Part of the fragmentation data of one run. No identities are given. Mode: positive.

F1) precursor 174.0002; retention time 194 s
strong (>30%): 160.0137
medium (5-30%): 116.9664 117.9662 130.9821 131.9535 131.9817 145.9971 157.9971 159.0135 159.9849
weak (<5%): 80.9452 132.0809 144.9978

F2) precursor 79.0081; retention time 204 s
strong (>30%): 61.0108 63.9979
medium (5-30%): 62.0187
weak (<5%): 62.9901

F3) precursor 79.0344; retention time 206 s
strong (>30%): 61.0108 63.9979
medium (5-30%): 62.0187
weak (<5%): 62.9901

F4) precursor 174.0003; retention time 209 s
strong (>30%): 160.0138
medium (5-30%): 116.9664 117.9662 130.9821 131.9535 131.9817 145.9971 159.0134 159.9849
weak (<5%): 132.0810 144.9977 157.9969

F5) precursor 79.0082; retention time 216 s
strong (>30%): 61.0108 63.9979
medium (5-30%): 62.0187
weak (<5%): 62.9901

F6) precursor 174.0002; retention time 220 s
strong (>30%): 160.0137
medium (5-30%): 116.9663 117.9663 130.9820 131.9534 131.9817 132.0809 145.9971 157.9969 159.0134 159.9849
weak (<5%): 144.9977

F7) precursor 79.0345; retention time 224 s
strong (>30%): 61.0108 63.9979
medium (5-30%): 62.0187
weak (<5%): 62.9901

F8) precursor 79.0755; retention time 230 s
strong (>30%): 61.0108 63.9979
medium (5-30%): 62.0187
weak (<5%): 62.9901

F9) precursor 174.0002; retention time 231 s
strong (>30%): 160.0139
medium (5-30%): 116.9664 117.9662 130.9821 131.9535 131.9818 132.0810 145.9972 159.0134 159.9850
weak (<5%): 144.9977 157.9970

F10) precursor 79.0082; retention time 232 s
strong (>30%): 61.0108 63.9979
medium (5-30%): 62.0186
weak (<5%): 62.9901

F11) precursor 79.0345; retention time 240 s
strong (>30%): 61.0108 63.9979
medium (5-30%): 62.0187
weak (<5%): 62.9901

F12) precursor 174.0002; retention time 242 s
strong (>30%): 160.0138
medium (5-30%): 116.9663 117.9663 130.9820 131.9534 131.9816 145.9971 159.0134 159.9850
weak (<5%): 132.0810 144.9978 157.9971

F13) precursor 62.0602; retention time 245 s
strong (>30%): 62.0603
medium (5-30%): 53.1831

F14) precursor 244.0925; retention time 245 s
strong (>30%): 181.0661
medium (5-30%): 180.0634 198.0934
weak (<5%): 197.0899

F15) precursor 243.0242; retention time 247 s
strong (>30%): 180.0632
medium (5-30%): 197.0898

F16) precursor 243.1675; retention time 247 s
strong (>30%): 180.0632
medium (5-30%): 197.0898

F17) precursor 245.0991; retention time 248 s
strong (>30%): 180.0633 182.0691
medium (5-30%): 181.0668 197.0899 198.0936 199.0960 245.1004

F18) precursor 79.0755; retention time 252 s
strong (>30%): 61.0108 63.9979
medium (5-30%): 62.0187
weak (<5%): 62.9901

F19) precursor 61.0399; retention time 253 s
strong (>30%): 61.0399
medium (5-30%): 61.0109 61.0287 61.0480 61.0650 61.0844

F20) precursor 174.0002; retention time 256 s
strong (>30%): 160.0137
medium (5-30%): 58.0654 116.9663 130.9820 131.9534 131.9817 145.9971 159.0134 159.9849
weak (<5%): 117.9662 132.0809 144.9976 157.9969

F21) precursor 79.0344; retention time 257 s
strong (>30%): 61.0108 63.9979
medium (5-30%): 62.0187
weak (<5%): 62.9901

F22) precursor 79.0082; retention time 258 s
strong (>30%): 61.0108 63.9979
medium (5-30%): 62.0187
weak (<5%): 62.9901

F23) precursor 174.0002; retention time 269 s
strong (>30%): 160.0138
medium (5-30%): 116.9663 130.9821 131.9534 131.9817 145.9972 159.0134 159.9849
weak (<5%): 117.9663 132.0810 144.9978 157.9969

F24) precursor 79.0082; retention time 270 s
strong (>30%): 61.0108 63.9979
medium (5-30%): 62.0187
weak (<5%): 62.9901

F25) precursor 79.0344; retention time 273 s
strong (>30%): 61.0108 63.9979
medium (5-30%): 62.0187
weak (<5%): 62.9901

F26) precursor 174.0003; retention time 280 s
strong (>30%): 160.0138
medium (5-30%): 116.9663 117.9663 130.9820 131.9535 131.9816 132.0810 145.9971 157.9968 159.0134 159.9849
weak (<5%): 144.9976

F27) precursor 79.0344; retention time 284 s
strong (>30%): 61.0109 63.9979
medium (5-30%): 62.0187
weak (<5%): 62.9901

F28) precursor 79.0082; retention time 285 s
strong (>30%): 61.0108 63.9979
medium (5-30%): 62.0186
weak (<5%): 62.9901

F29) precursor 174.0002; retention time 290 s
strong (>30%): 160.0139
medium (5-30%): 116.9664 117.9662 130.9821 131.9535 131.9817 132.0809 145.9971 159.0134 159.9850
weak (<5%): 144.9976 157.9982

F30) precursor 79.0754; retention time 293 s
strong (>30%): 61.0108 63.9979
medium (5-30%): 62.0186
weak (<5%): 62.9901

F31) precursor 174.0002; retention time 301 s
strong (>30%): 160.0138
medium (5-30%): 116.9664 117.9663 130.9821 131.9535 131.9817 132.0810 145.9971 159.0135 159.9849
weak (<5%): 144.9976 157.9970

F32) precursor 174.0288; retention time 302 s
strong (>30%): 160.0138
medium (5-30%): 116.9663 117.9663 130.9820 131.9535 131.9817 132.0810 145.9970 159.0134 159.9849
weak (<5%): 144.9977 157.9969 174.0289

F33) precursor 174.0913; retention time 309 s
strong (>30%): 160.0135 174.0917
medium (5-30%): 116.9663 159.0134
weak (<5%): 117.9663 130.9820 131.9534 131.9816 132.0810 144.9977 145.9971 157.9968 159.9849

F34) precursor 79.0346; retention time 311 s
strong (>30%): 61.0108 63.9979
medium (5-30%): 62.0187
weak (<5%): 62.9901

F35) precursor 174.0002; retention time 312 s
strong (>30%): 160.0136
medium (5-30%): 116.9663 117.9662 130.9820 131.9534 131.9817 132.0809 145.9969 157.9970 159.0134 159.9848
weak (<5%): 144.9975

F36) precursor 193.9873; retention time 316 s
strong (>30%): 58.0654 124.1125 135.0441 136.0761 138.1280 148.1205 149.0603 152.1075 166.0866 166.1231 176.0712 176.1077

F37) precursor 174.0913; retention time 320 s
strong (>30%): 160.0138 174.0917
medium (5-30%): 116.9663 117.9663 130.9821 131.9535 131.9817 132.0810 145.9970 159.0134 159.9849
weak (<5%): 144.9978 157.9970

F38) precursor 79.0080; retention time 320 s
strong (>30%): 61.0108 63.9979
medium (5-30%): 62.0187
weak (<5%): 62.9901

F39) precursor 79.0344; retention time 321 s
strong (>30%): 61.0108 63.9979
medium (5-30%): 62.0187
weak (<5%): 62.9901

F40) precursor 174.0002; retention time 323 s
strong (>30%): 160.0137
medium (5-30%): 116.9663 117.9663 130.9820 131.9534 131.9816 132.0809 145.9970 157.9970 159.0133 159.9849
weak (<5%): 88.0758 144.9976

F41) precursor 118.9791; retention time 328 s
strong (>30%): 91.0544
medium (5-30%): 90.9479 104.9635
weak (<5%): 56.9425 72.9372 79.0544 102.9479 108.9585 117.0700

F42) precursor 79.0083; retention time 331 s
strong (>30%): 61.0108 63.9979
medium (5-30%): 62.0186
weak (<5%): 62.9901

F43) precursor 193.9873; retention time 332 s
strong (>30%): 58.0654 121.1014 135.0443 136.0757 138.0657 138.1278 140.9693 152.1074 162.0543 166.1227 172.9927 176.0710 176.1075 176.9972

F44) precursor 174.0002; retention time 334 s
strong (>30%): 160.0138
medium (5-30%): 116.9663 117.9662 130.9820 131.9535 131.9817 132.0810 145.9971 157.9969 159.0134 159.9849
weak (<5%): 144.9976

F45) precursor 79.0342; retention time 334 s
strong (>30%): 61.0109 63.9979
medium (5-30%): 62.0187
weak (<5%): 62.9901

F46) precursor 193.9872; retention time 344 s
strong (>30%): 58.0654 70.8931 97.1013 110.0604 135.0443 136.0760 138.1279 149.0598 152.1074 166.1231 176.1074 176.1157 177.1025
medium (5-30%): 67.0657 140.0038 166.0869

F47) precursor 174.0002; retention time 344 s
strong (>30%): 160.0137
medium (5-30%): 116.9663 117.9663 130.9820 131.9534 131.9817 145.9970 159.0134 159.9849
weak (<5%): 132.0809 144.9977 157.9979

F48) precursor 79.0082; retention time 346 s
strong (>30%): 61.0108 63.9979
medium (5-30%): 62.0187
weak (<5%): 62.9901

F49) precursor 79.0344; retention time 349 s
strong (>30%): 61.0109 63.9979
medium (5-30%): 62.0187
weak (<5%): 62.9901

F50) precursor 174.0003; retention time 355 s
strong (>30%): 160.0138
medium (5-30%): 116.9663 117.9663 130.9820 131.9534 131.9817 145.9970 159.0134 159.9849
weak (<5%): 132.0810 144.9977 157.9981

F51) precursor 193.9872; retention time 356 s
strong (>30%): 54.0775 58.0654 82.9646 86.8737 124.1118 135.0442 135.8546 136.0760 138.1280 149.0607 152.0450 152.1068 158.8753 166.1229 176.0708 176.1073

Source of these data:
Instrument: Q Exactive HF
Sample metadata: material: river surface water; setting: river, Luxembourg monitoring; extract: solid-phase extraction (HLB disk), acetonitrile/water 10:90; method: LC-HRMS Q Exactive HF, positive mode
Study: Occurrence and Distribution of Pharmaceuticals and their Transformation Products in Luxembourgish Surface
